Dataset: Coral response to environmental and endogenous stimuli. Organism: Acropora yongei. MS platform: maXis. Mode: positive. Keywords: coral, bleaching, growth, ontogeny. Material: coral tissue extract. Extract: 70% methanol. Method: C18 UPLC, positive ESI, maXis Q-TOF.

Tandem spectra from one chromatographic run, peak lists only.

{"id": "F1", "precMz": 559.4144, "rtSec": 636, "masses": [123.0409, 131.0912, 135.0027, 150.1243, 158.9627, 161.1385, 184.9801, 200.9532, 216.9248, 218.9102, 220.9319, 225.1046, 226.9492, 228.9578, 261.1120, 265.2153, 266.9359, 272.0290, 273.1791, 275.1562, 281.0638, 298.9054, 305.2518, 311.1422, 348.3206, 357.1753, 366.3773, 425.3057, 461.1465, 498.3260, 501.4611, 519.3616, 524.2942, 556.4398, 556.5433, 557.4538], "heights": [14, 13, 16, 19, 22, 15, 19, 41, 16, 13, 20, 17, 18, 13, 14, 13, 18, 14, 14, 14, 14, 18, 16, 15, 14, 25, 13, 15, 15, 19, 22, 15, 13, 37, 19, 100]}

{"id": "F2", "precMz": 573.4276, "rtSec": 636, "masses": [121.0315, 150.1219, 158.9664, 165.0831, 207.1233, 215.1078, 226.9517, 229.1174, 231.1311, 248.1592, 270.1417, 271.1599, 301.2144, 305.1718, 315.2560, 318.2424, 320.2564, 349.2647, 357.2167, 375.3299, 387.3186, 431.3567, 432.3679, 447.3381, 459.3832, 483.2480, 485.3588, 486.3687, 487.3692, 487.4063, 499.3815, 499.4284, 527.3792, 555.4193, 571.4269, 571.4603], "heights": [43, 32, 60, 37, 45, 35, 95, 36, 41, 46, 32, 40, 35, 38, 32, 33, 72, 45, 34, 36, 32, 62, 46, 59, 35, 32, 68, 54, 68, 41, 60, 33, 33, 62, 100, 36]}

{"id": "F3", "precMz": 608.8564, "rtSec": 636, "masses": [129.9896, 158.9582, 191.1024, 200.9521, 226.9512, 242.9296, 265.9593, 267.9643, 270.9748, 309.1200, 309.2425, 320.2972, 333.9529, 336.9303, 355.1809, 362.9254, 384.0707, 402.2252, 404.3474, 404.9125, 405.9176, 430.9087, 446.9198, 473.9172, 474.9454, 505.3925, 511.4054, 547.4101, 552.1464, 557.4554, 575.4751, 605.4314, 605.5095, 606.3919, 606.4295, 606.5078], "heights": [18, 31, 21, 93, 41, 21, 39, 19, 26, 18, 15, 22, 21, 100, 16, 22, 17, 19, 18, 65, 16, 19, 18, 20, 16, 22, 21, 20, 18, 18, 26, 29, 27, 27, 16, 65]}

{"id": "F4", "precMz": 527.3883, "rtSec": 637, "masses": [129.9861, 136.1102, 158.9696, 193.0787, 195.0999, 200.9472, 216.9359, 222.9181, 226.9502, 237.1084, 252.8745, 269.1513, 320.8649, 349.1009, 353.1844, 395.2903, 395.9592, 421.3174, 439.2618, 457.3974, 471.3306, 478.9568, 485.1396, 487.3953, 495.3797, 495.4511, 496.1867, 496.3858, 503.3764, 511.3480, 522.9050, 522.9641, 523.8884, 524.3987, 525.2725, 525.8353], "heights": [47, 29, 34, 17, 33, 30, 38, 23, 36, 32, 32, 26, 26, 34, 35, 30, 23, 27, 20, 29, 39, 31, 29, 28, 100, 23, 28, 55, 29, 45, 18, 34, 40, 39, 25, 35]}

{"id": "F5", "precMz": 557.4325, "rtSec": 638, "masses": [133.9802, 147.0386, 153.0154, 158.9660, 160.9642, 162.9411, 173.0761, 175.0770, 193.1312, 204.0340, 216.9219, 218.9167, 220.8904, 223.0873, 226.9486, 254.9485, 274.1436, 279.1318, 291.1961, 298.1790, 300.2065, 301.2281, 343.1731, 348.2499, 352.8778, 357.1488, 361.1655, 409.0388, 413.8993, 421.2847, 429.3264, 443.3128, 443.3493, 555.3119, 555.3729, 555.4371], "heights": [29, 26, 20, 69, 29, 25, 33, 21, 29, 24, 37, 65, 31, 23, 100, 21, 20, 32, 22, 24, 21, 28, 22, 20, 20, 22, 28, 21, 20, 20, 49, 19, 30, 40, 22, 68]}

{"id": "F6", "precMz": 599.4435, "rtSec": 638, "masses": [117.0580, 142.9362, 150.1257, 158.9665, 200.9567, 209.0765, 226.9520, 228.9517, 244.9280, 253.1436, 264.1306, 298.9114, 319.2350, 321.2415, 337.0621, 341.1704, 342.1673, 345.1964, 362.9249, 365.2238, 387.1774, 417.3398, 429.3416, 455.1486, 459.3787, 481.8008, 497.2823, 511.4186, 527.4155, 557.5089, 571.4048, 583.4752, 586.8547, 596.4297, 597.4428, 597.8887], "heights": [14, 10, 12, 34, 12, 10, 100, 10, 11, 12, 11, 10, 10, 10, 9, 11, 12, 11, 10, 9, 13, 14, 12, 11, 10, 10, 10, 12, 11, 12, 12, 14, 9, 9, 35, 12]}

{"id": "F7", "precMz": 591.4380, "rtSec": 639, "masses": [90.9775, 200.9649, 226.9513, 244.1384, 259.0458, 267.0960, 288.2331, 326.8853, 340.3561, 379.3283, 389.3474, 395.3273, 406.3199, 419.3478, 420.3541, 421.3760, 422.3407, 442.3219, 447.3475, 448.3434, 471.3322, 473.1963, 473.3582, 477.3527, 487.3970, 488.3685, 525.4539, 530.4611, 546.5786, 553.4270, 557.4440, 588.5213, 588.5682, 589.3938, 589.4355, 589.4801], "heights": [16, 20, 35, 15, 15, 17, 20, 16, 15, 16, 18, 16, 15, 100, 16, 17, 18, 14, 20, 15, 16, 14, 56, 15, 16, 17, 15, 16, 22, 23, 16, 16, 24, 16, 15, 74]}

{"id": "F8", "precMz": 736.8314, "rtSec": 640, "masses": [135.0034, 158.9653, 226.9513, 233.1913, 242.9215, 259.9154, 277.1320, 294.9466, 310.9254, 336.9179, 348.2222, 362.9286, 391.9049, 393.9010, 401.9559, 422.3253, 425.3120, 430.9230, 432.9099, 465.2437, 467.2419, 472.9073, 494.5583, 495.5818, 496.5753, 498.8912, 620.9030, 632.1909, 634.8832, 644.7777, 667.5079, 671.5400, 702.8424, 702.8739, 729.8658, 733.4780], "heights": [31, 30, 100, 36, 40, 36, 32, 41, 41, 33, 27, 82, 27, 32, 26, 28, 32, 63, 26, 34, 39, 26, 29, 26, 35, 26, 34, 29, 25, 29, 24, 31, 38, 28, 30, 44]}

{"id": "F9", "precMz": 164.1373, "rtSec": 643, "masses": [78.9069, 93.0676, 104.0584, 105.0474, 106.0554, 108.0762, 109.0770, 117.0536, 117.0687, 118.0656, 120.0781, 120.1245, 121.0885, 122.0893, 134.0957, 135.1033, 136.0173, 136.1057, 146.0749, 147.0965, 148.1124, 149.1194, 150.1198, 160.1093, 162.1176, 164.1397], "heights": [5, 6, 8, 6, 7, 7, 10, 8, 2, 10, 32, 6, 27, 9, 100, 88, 9, 18, 6, 6, 17, 33, 11, 7, 7, 32]}

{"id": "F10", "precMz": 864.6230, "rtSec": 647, "masses": [158.9601, 200.9530, 219.0192, 226.9477, 252.9633, 265.9590, 270.9830, 294.9405, 306.1321, 362.9304, 364.9236, 389.1774, 434.3250, 455.0555, 473.9008, 494.5555, 569.1668, 571.5099, 591.4974, 655.4456, 684.5696, 685.5541, 687.5148, 692.8058, 744.4075, 774.7651, 793.5935, 794.6027, 796.5027, 814.5773, 815.5967, 826.2057, 836.6151, 855.7886, 861.6029, 862.5998], "heights": [69, 31, 35, 66, 30, 43, 37, 43, 30, 29, 35, 31, 29, 30, 33, 40, 35, 36, 39, 29, 29, 29, 34, 30, 32, 37, 100, 39, 36, 35, 45, 32, 31, 29, 33, 42]}

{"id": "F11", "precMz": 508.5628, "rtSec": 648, "masses": [98.9204, 158.9582, 195.1389, 226.9449, 226.9687, 243.9418, 267.2514, 270.2791, 270.3053, 305.0954, 317.1635, 324.1554, 370.2272, 371.1583, 373.1777, 379.1450, 394.3019, 409.2001, 471.3568, 493.4335, 493.5219, 506.5370], "heights": [79, 61, 36, 64, 100, 73, 74, 91, 86, 57, 69, 69, 71, 50, 40, 50, 69, 49, 24, 76, 40, 79]}

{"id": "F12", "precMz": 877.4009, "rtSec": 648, "masses": [158.9636, 200.9530, 216.9184, 217.0973, 226.9504, 266.9554, 267.1570, 336.9221, 348.3615, 362.9192, 396.8708, 401.9341, 402.9320, 404.9247, 405.9217, 430.9065, 469.9494, 472.9057, 492.3289, 493.3672, 494.5614, 498.8936, 505.8311, 533.4431, 537.9285, 541.8925, 604.8778, 626.3118, 633.4994, 792.5931, 809.4471, 810.4572, 811.4333, 812.4691, 814.6057, 875.6093], "heights": [24, 15, 15, 12, 41, 15, 15, 23, 13, 24, 13, 15, 12, 26, 13, 34, 28, 34, 12, 13, 13, 15, 21, 13, 13, 13, 12, 15, 12, 13, 100, 36, 18, 16, 14, 13]}

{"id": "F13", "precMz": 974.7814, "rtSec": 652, "masses": [90.9755, 226.9503, 227.9565, 294.9365, 309.1380, 309.1905, 362.9282, 363.9377, 364.9355, 366.3702, 370.1703, 421.3959, 430.9153, 431.9165, 432.9166, 469.9241, 495.5673, 498.8929, 500.9101, 515.3654, 566.8906, 570.8639, 601.1987, 634.8699, 686.5091, 702.8578, 704.8544, 726.7803, 747.0063, 756.4898, 772.9946, 809.4576, 849.5776, 880.7828, 965.8447, 972.5422], "heights": [16, 88, 17, 16, 15, 15, 67, 15, 16, 14, 17, 17, 91, 19, 16, 18, 17, 47, 32, 21, 100, 18, 16, 34, 15, 32, 16, 15, 18, 15, 16, 15, 19, 16, 15, 15]}

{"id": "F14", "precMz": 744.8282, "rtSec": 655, "masses": [158.9605, 184.0688, 200.9513, 226.9513, 237.0439, 265.9597, 265.9934, 266.9648, 268.0878, 268.9422, 269.0728, 270.9754, 271.9860, 272.9814, 285.9995, 288.2893, 294.9572, 336.9238, 337.9211, 351.0481, 362.9180, 404.9109, 406.3302, 410.2187, 430.9218, 472.8867, 501.0034, 506.9500, 514.7812, 515.9288, 517.3265, 539.3975, 562.4250, 566.8909, 589.4123, 655.9644], "heights": [12, 15, 90, 100, 20, 37, 13, 15, 17, 17, 13, 27, 17, 15, 16, 13, 23, 48, 18, 13, 53, 14, 19, 15, 15, 18, 20, 15, 13, 15, 14, 14, 14, 13, 13, 15]}

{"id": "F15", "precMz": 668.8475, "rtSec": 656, "masses": [147.0888, 158.9618, 200.9522, 226.9491, 227.9567, 242.9224, 243.9347, 265.9570, 294.9380, 311.1411, 326.8900, 328.0354, 336.9295, 362.9249, 394.8934, 401.9403, 404.9063, 430.9113, 436.8569, 437.1648, 449.3447, 466.8248, 488.8138, 491.3604, 498.9035, 499.9025, 508.4464, 541.4503, 566.8832, 567.8881, 567.9307, 573.8508, 598.4513, 634.8729, 665.5187, 666.6384], "heights": [19, 24, 12, 100, 13, 14, 12, 16, 17, 12, 16, 21, 17, 26, 20, 15, 20, 57, 21, 16, 15, 12, 17, 14, 28, 15, 13, 12, 17, 12, 16, 12, 14, 16, 15, 13]}

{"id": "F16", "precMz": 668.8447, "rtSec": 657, "masses": [129.9927, 158.9642, 200.9469, 226.9516, 226.9922, 227.9497, 243.9382, 265.9645, 270.9726, 294.9421, 307.9693, 311.2891, 326.8944, 328.9017, 362.9273, 368.1768, 393.8942, 395.8874, 396.8978, 404.9111, 430.9158, 431.9136, 472.9082, 498.8864, 530.8802, 556.7706, 560.4866, 561.4858, 564.8391, 566.8771, 573.8757, 582.1676, 603.4727, 652.5839, 665.4814, 666.6109], "heights": [18, 31, 21, 100, 15, 19, 16, 13, 16, 30, 16, 25, 16, 16, 16, 17, 15, 17, 13, 15, 67, 16, 13, 31, 15, 17, 14, 14, 17, 23, 16, 16, 17, 19, 16, 14]}

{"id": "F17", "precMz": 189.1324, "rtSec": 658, "masses": [102.9552, 106.0638, 118.0594, 131.0732, 132.0777, 133.8815, 133.9344, 134.0958, 135.0993, 144.0833, 148.1165, 149.1184, 150.1270, 150.1904, 155.8027, 158.0990, 160.1118, 173.1077, 174.1166, 183.9803, 187.1222], "heights": [15, 12, 17, 17, 15, 7, 7, 100, 29, 6, 8, 52, 12, 6, 17, 18, 15, 28, 15, 13, 10]}

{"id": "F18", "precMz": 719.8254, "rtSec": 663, "masses": [158.9660, 159.9651, 174.9286, 226.9487, 239.9596, 242.9228, 243.9426, 244.9144, 294.9338, 301.2231, 354.0959, 362.9240, 363.9284, 379.9111, 388.2531, 388.8612, 393.2887, 402.9258, 411.1890, 421.0539, 430.9158, 446.8729, 450.1163, 451.0161, 451.0584, 459.8970, 486.9097, 488.8922, 494.5542, 533.3757, 585.4305, 606.2604, 648.4144, 652.2461, 716.5081, 717.5703], "heights": [21, 14, 14, 100, 14, 38, 14, 18, 15, 18, 12, 25, 14, 13, 13, 14, 13, 14, 15, 13, 14, 17, 15, 13, 14, 14, 13, 14, 15, 14, 15, 13, 15, 15, 19, 16]}

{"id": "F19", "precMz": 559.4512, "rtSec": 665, "masses": [158.9660, 198.1946, 216.9151, 217.9208, 219.0925, 220.8931, 226.9507, 227.9527, 230.9159, 259.2144, 270.9792, 273.1523, 289.0364, 289.9134, 294.9297, 298.9180, 307.1492, 353.0793, 355.4242, 394.9615, 412.8670, 413.1663, 431.3018, 448.1821, 449.3668, 532.2706, 538.5103, 539.5360, 552.5150, 556.4468, 556.5374, 557.1793, 557.3937, 557.4494, 557.5223, 557.8372], "heights": [43, 31, 26, 24, 20, 27, 100, 39, 23, 34, 29, 16, 23, 33, 27, 23, 18, 29, 21, 16, 23, 23, 25, 21, 20, 26, 31, 17, 24, 25, 49, 15, 33, 42, 17, 21]}

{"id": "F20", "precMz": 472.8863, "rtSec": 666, "masses": [129.9880, 158.9635, 159.9662, 200.8207, 200.9497, 205.1133, 219.0962, 226.9450, 240.0569, 242.9424, 243.9453, 249.1608, 265.1121, 265.9635, 268.9577, 271.0555, 310.9322, 311.9296, 335.1365, 336.9317, 338.9326, 347.1448, 362.9385, 365.1523, 381.8164, 391.3049, 394.8876, 441.2797, 470.4024, 471.2969, 471.3295], "heights": [11, 14, 7, 6, 100, 9, 14, 13, 14, 12, 15, 9, 7, 12, 10, 13, 7, 14, 14, 11, 16, 6, 6, 11, 18, 13, 9, 14, 10, 11, 26]}

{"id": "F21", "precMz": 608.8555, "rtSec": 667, "masses": [129.9862, 170.1096, 174.9323, 200.9527, 226.9496, 244.9437, 251.1560, 265.9612, 266.9540, 268.9503, 270.0043, 270.9873, 333.9456, 336.9312, 337.9215, 349.2610, 362.9270, 378.9590, 401.9339, 402.9599, 404.9150, 446.8987, 447.9021, 448.1828, 470.9032, 470.9464, 471.9013, 472.9024, 474.9454, 494.3312, 515.9024, 540.8836, 542.3279, 566.8853, 569.3867, 592.6024], "heights": [15, 14, 14, 80, 73, 12, 16, 30, 16, 18, 15, 21, 17, 100, 26, 18, 46, 20, 11, 11, 35, 12, 25, 11, 12, 14, 14, 22, 12, 12, 12, 12, 17, 15, 16, 17]}

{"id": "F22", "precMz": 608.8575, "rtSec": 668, "masses": [129.9881, 158.9625, 193.1253, 200.9513, 201.1274, 201.9524, 226.9523, 227.9525, 228.9482, 237.0926, 265.9574, 268.9331, 269.9742, 281.0931, 294.9445, 311.9283, 336.8496, 336.9279, 336.9701, 337.1273, 338.9238, 343.1908, 357.9534, 401.9316, 401.9847, 404.9136, 405.9171, 430.9164, 447.9139, 506.8687, 515.8920, 516.9186, 569.3790, 570.3671, 576.3715, 605.4343], "heights": [30, 18, 17, 100, 15, 12, 35, 16, 11, 19, 59, 19, 17, 13, 18, 13, 13, 74, 12, 19, 11, 12, 12, 12, 11, 22, 13, 20, 15, 12, 15, 12, 12, 14, 20, 12]}

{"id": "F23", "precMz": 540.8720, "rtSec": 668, "masses": [107.0845, 129.9846, 132.9660, 135.0116, 158.9603, 197.9760, 200.9501, 201.9540, 216.1096, 226.9472, 248.2495, 263.2510, 264.2700, 265.2714, 265.9671, 266.2723, 266.9774, 267.9148, 268.1233, 268.8538, 268.9419, 271.9824, 282.2778, 283.2627, 284.2902, 295.1653, 304.0908, 333.9848, 336.9226, 362.9277, 409.2514, 420.9326, 499.3827, 538.4406, 538.5468, 539.3229], "heights": [10, 12, 16, 15, 12, 9, 100, 15, 16, 35, 13, 9, 88, 63, 13, 12, 13, 11, 12, 14, 11, 9, 20, 14, 13, 12, 8, 16, 9, 10, 11, 15, 13, 14, 11, 24]}

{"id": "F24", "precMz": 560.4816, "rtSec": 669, "masses": [49.0589, 129.0503, 158.9576, 177.1231, 195.0992, 200.9494, 218.9182, 226.9487, 230.9276, 268.9578, 281.2329, 294.9427, 301.2098, 307.1904, 308.8984, 310.0608, 357.1514, 359.1702, 366.8941, 449.3478, 450.3493, 503.3391, 534.8669, 542.4850, 543.4852, 551.3730, 551.4104, 557.1688, 557.5494, 558.4238, 558.4802, 558.5695], "heights": [38, 35, 36, 35, 38, 30, 44, 100, 25, 30, 30, 23, 41, 38, 21, 26, 27, 36, 24, 52, 33, 33, 50, 35, 30, 27, 34, 38, 42, 25, 26, 36]}

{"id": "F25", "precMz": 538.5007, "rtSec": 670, "masses": [123.1155, 129.9888, 133.0967, 135.1155, 149.1306, 158.9623, 198.9766, 200.9499, 226.9529, 233.2895, 247.2407, 252.2661, 252.3107, 253.2698, 256.2640, 258.2695, 264.2668, 265.0782, 265.2700, 265.9539, 266.0252, 266.9706, 282.2747, 282.3487, 283.2777, 283.3160, 301.2064, 336.9349, 349.2188, 379.2792, 403.2301, 490.5049, 497.2673, 502.5045, 536.2762, 536.5915], "heights": [4, 4, 5, 5, 4, 4, 4, 19, 4, 7, 4, 14, 4, 10, 13, 5, 100, 4, 27, 11, 6, 4, 33, 5, 4, 7, 5, 4, 5, 4, 4, 4, 4, 5, 4, 8]}

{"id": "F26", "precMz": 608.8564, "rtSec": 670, "masses": [129.9902, 158.9614, 193.0780, 197.9673, 200.9498, 201.1300, 212.2242, 224.9753, 226.9539, 227.9613, 243.9400, 265.1430, 265.9625, 268.9317, 268.9546, 269.9379, 271.0999, 298.9244, 311.1586, 336.1227, 336.9332, 337.9312, 349.2708, 395.3365, 398.9177, 402.9664, 404.9068, 422.8860, 430.9083, 457.2427, 477.3321, 574.5089, 592.5943, 593.6024, 606.3741, 606.4329], "heights": [10, 11, 11, 8, 100, 9, 8, 10, 14, 11, 9, 9, 17, 17, 9, 9, 12, 9, 12, 11, 11, 10, 8, 8, 7, 7, 8, 8, 11, 7, 8, 10, 7, 9, 8, 12]}

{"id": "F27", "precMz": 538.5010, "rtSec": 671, "masses": [97.1078, 121.1038, 122.1001, 123.1171, 129.9888, 132.9893, 135.1184, 139.1078, 144.0019, 147.1170, 158.9632, 197.9696, 198.2258, 198.9746, 200.9532, 210.1514, 226.9537, 239.2370, 252.2712, 253.2697, 256.2623, 257.2718, 264.2671, 265.2712, 266.2760, 266.8904, 275.1266, 282.2792, 283.2751, 284.2894, 335.1032, 336.9313, 366.1755, 435.2837, 536.3245, 536.5623], "heights": [4, 4, 3, 3, 21, 4, 3, 7, 3, 4, 6, 3, 3, 5, 11, 3, 4, 3, 18, 9, 4, 4, 100, 30, 4, 3, 4, 17, 6, 5, 5, 4, 5, 3, 4, 4]}

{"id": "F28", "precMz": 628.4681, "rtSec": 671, "masses": [124.0541, 148.0008, 158.9607, 193.0788, 200.9485, 216.9166, 218.8014, 218.9153, 226.9496, 269.9553, 276.9319, 285.1323, 286.1177, 342.1639, 354.9035, 362.2256, 362.9204, 423.2275, 430.9174, 473.4374, 484.4082, 541.4109, 542.8427, 554.9513, 559.4677, 559.5082, 560.5002, 561.5019, 562.5121, 563.5038, 569.4803, 581.4680, 589.4180, 601.0564, 625.4854, 626.4755], "heights": [6, 8, 8, 7, 12, 9, 8, 11, 24, 5, 8, 5, 9, 7, 4, 6, 7, 6, 16, 5, 5, 6, 5, 9, 12, 5, 100, 67, 15, 5, 6, 7, 5, 6, 7, 7]}

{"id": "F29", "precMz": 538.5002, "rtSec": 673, "masses": [109.1086, 121.1020, 127.1546, 129.9891, 132.9897, 135.1142, 158.9606, 191.7846, 196.9814, 197.9738, 200.9529, 226.9518, 227.9657, 239.2408, 240.2361, 252.0659, 252.2701, 253.2760, 256.2571, 262.2541, 264.0151, 264.2677, 265.2694, 266.2673, 267.1871, 282.2802, 283.2866, 284.2802, 285.2440, 335.1880, 336.9173, 337.1438, 349.1766, 465.2427, 535.3013, 536.3122], "heights": [6, 4, 4, 10, 4, 7, 7, 6, 5, 5, 22, 16, 6, 4, 5, 4, 23, 5, 6, 5, 5, 100, 29, 5, 4, 24, 5, 5, 5, 5, 5, 4, 4, 5, 5, 5]}

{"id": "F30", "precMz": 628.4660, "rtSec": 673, "masses": [135.0193, 150.1321, 200.9649, 217.9198, 218.9198, 218.9404, 226.9447, 242.9272, 286.9136, 294.9414, 298.9160, 319.1452, 319.2163, 328.2432, 336.9428, 351.0907, 421.9114, 422.8890, 427.3575, 430.9113, 452.2719, 460.4303, 488.8833, 490.8566, 542.9277, 545.0536, 559.4740, 560.5035, 560.8334, 561.5062, 562.5076, 563.4841, 564.9933, 583.3668, 587.3922, 625.4867], "heights": [10, 10, 9, 12, 8, 11, 17, 9, 10, 8, 8, 10, 7, 9, 9, 9, 7, 7, 6, 11, 10, 8, 19, 11, 7, 15, 8, 100, 7, 29, 9, 7, 7, 7, 10, 7]}

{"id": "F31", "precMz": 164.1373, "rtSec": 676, "masses": [91.0541, 106.0671, 107.0705, 120.0794, 121.0862, 123.1130, 132.0766, 134.0946, 135.1022, 135.9377, 136.1023, 137.0444, 147.0812, 147.1005, 148.0797, 148.1077, 149.1196, 149.1423, 150.1234, 162.1319], "heights": [9, 8, 7, 31, 18, 6, 10, 88, 100, 3, 12, 7, 6, 5, 4, 15, 32, 10, 9, 10]}

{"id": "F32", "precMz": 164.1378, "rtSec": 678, "masses": [93.0692, 106.0591, 107.0761, 108.0792, 109.9410, 118.0663, 120.0805, 121.0847, 122.0820, 124.0735, 131.0702, 133.0890, 134.0957, 134.1295, 135.0022, 135.1036, 135.8684, 136.1066, 146.0948, 148.1131, 149.1170, 150.1225], "heights": [7, 8, 5, 10, 5, 8, 38, 18, 14, 5, 4, 9, 100, 3, 4, 98, 4, 16, 13, 20, 20, 9]}

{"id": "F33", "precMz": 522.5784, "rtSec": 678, "masses": [96.0864, 129.9857, 158.9651, 164.1148, 200.9507, 216.9176, 223.1849, 243.2886, 252.8732, 252.9654, 271.3227, 325.2048, 326.2716, 385.1855, 387.1604, 455.2787, 455.3084, 463.2370, 483.1937, 486.3705, 506.5410, 514.8928, 520.3124, 520.5783], "heights": [34, 26, 28, 31, 31, 30, 21, 19, 37, 27, 18, 23, 20, 26, 21, 12, 22, 28, 26, 24, 28, 21, 21, 100]}

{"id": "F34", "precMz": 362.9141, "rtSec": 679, "masses": [90.9766, 122.9723, 158.9647, 159.1361, 159.9679, 179.1501, 202.0346, 215.0345, 226.9489, 230.0639, 231.0642, 232.0484, 233.0529, 240.0653, 242.2720, 267.1891, 268.3028, 295.1143, 307.1876, 325.3527, 344.2427, 348.1790, 361.2446], "heights": [20, 26, 100, 11, 22, 21, 24, 25, 68, 63, 21, 25, 26, 22, 8, 8, 20, 27, 22, 23, 17, 25, 20]}

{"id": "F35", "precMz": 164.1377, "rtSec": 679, "masses": [93.0713, 94.0627, 106.0620, 107.0701, 118.0612, 120.0801, 121.0882, 122.0933, 123.0893, 132.0749, 132.0978, 134.0970, 135.1037, 135.8603, 136.1065, 137.0823, 146.0957, 147.0940, 148.0852, 148.1110, 149.1208, 150.1230, 151.1280, 162.1326], "heights": [6, 6, 18, 6, 6, 12, 11, 10, 5, 4, 6, 55, 100, 6, 17, 4, 9, 5, 5, 17, 19, 10, 4, 5]}

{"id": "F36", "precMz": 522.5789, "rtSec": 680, "masses": [158.9648, 166.1227, 190.9303, 191.9794, 200.9549, 207.9526, 226.9511, 252.8710, 265.2116, 270.3130, 271.8940, 272.3142, 282.3254, 298.8973, 325.2522, 336.9229, 375.3254, 378.2575, 384.3665, 385.1785, 434.3615, 434.8885, 457.3288, 481.3286, 503.4250, 520.2909, 520.3499, 520.5818], "heights": [40, 34, 36, 23, 47, 32, 100, 29, 29, 25, 39, 25, 40, 36, 33, 26, 30, 28, 24, 52, 32, 33, 17, 23, 25, 30, 19, 50]}

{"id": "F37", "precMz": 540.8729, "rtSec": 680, "masses": [90.9771, 128.9466, 129.9859, 130.9908, 132.9937, 135.0025, 135.1251, 158.9647, 175.0294, 197.9748, 198.9462, 200.9521, 226.9471, 227.9648, 243.9196, 265.9576, 266.9744, 267.0720, 282.2858, 291.8788, 294.9366, 295.1417, 311.9286, 339.1586, 340.1416, 356.2426, 369.0748, 419.2443, 451.2588, 471.3430, 475.4218, 476.0947, 498.3207, 537.9516, 538.5157, 539.2633], "heights": [11, 12, 20, 10, 14, 12, 16, 22, 12, 11, 4, 100, 40, 8, 11, 21, 11, 7, 12, 7, 8, 9, 7, 6, 5, 8, 5, 8, 11, 5, 6, 6, 15, 5, 10, 11]}

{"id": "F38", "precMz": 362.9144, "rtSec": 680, "masses": [90.9760, 158.9617, 159.9600, 160.1942, 161.0038, 212.0470, 214.0484, 226.9509, 230.0610, 232.0613, 240.0510, 240.1261, 241.0460, 242.0667, 325.3587, 329.2941, 332.2222, 333.2096, 338.9411, 359.0489], "heights": [31, 100, 8, 7, 15, 20, 14, 36, 23, 22, 27, 5, 10, 13, 12, 18, 15, 20, 16, 9]}

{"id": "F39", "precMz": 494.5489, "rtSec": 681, "masses": [158.9609, 160.9634, 226.9512, 227.9549, 241.1356, 242.2804, 268.2887, 270.1533, 270.3169, 271.0929, 272.8948, 281.0856, 289.1809, 336.2353, 357.1508, 359.8979, 366.9888, 434.2479, 439.1887, 451.3036, 455.3035, 462.0805, 469.4765, 490.3058, 492.2643], "heights": [54, 37, 100, 42, 36, 33, 25, 18, 25, 28, 27, 25, 39, 41, 45, 54, 43, 26, 32, 37, 17, 27, 28, 16, 28]}

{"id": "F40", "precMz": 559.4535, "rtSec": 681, "masses": [150.1284, 153.0565, 158.9603, 159.0175, 200.9663, 216.9171, 217.0755, 218.9227, 226.9469, 227.9579, 242.9500, 283.0175, 284.8988, 285.2315, 287.1707, 289.9327, 291.1573, 294.9364, 298.9203, 306.7854, 358.1444, 405.2862, 427.1523, 434.8744, 437.1891, 445.3612, 468.8170, 499.4390, 519.2499, 521.3790, 528.4646, 541.5050, 543.3591, 552.3071, 554.5919, 556.4634], "heights": [24, 17, 28, 12, 27, 27, 23, 37, 100, 18, 17, 23, 30, 24, 20, 21, 15, 29, 28, 12, 18, 23, 15, 13, 27, 22, 17, 17, 29, 24, 16, 23, 16, 14, 22, 22]}
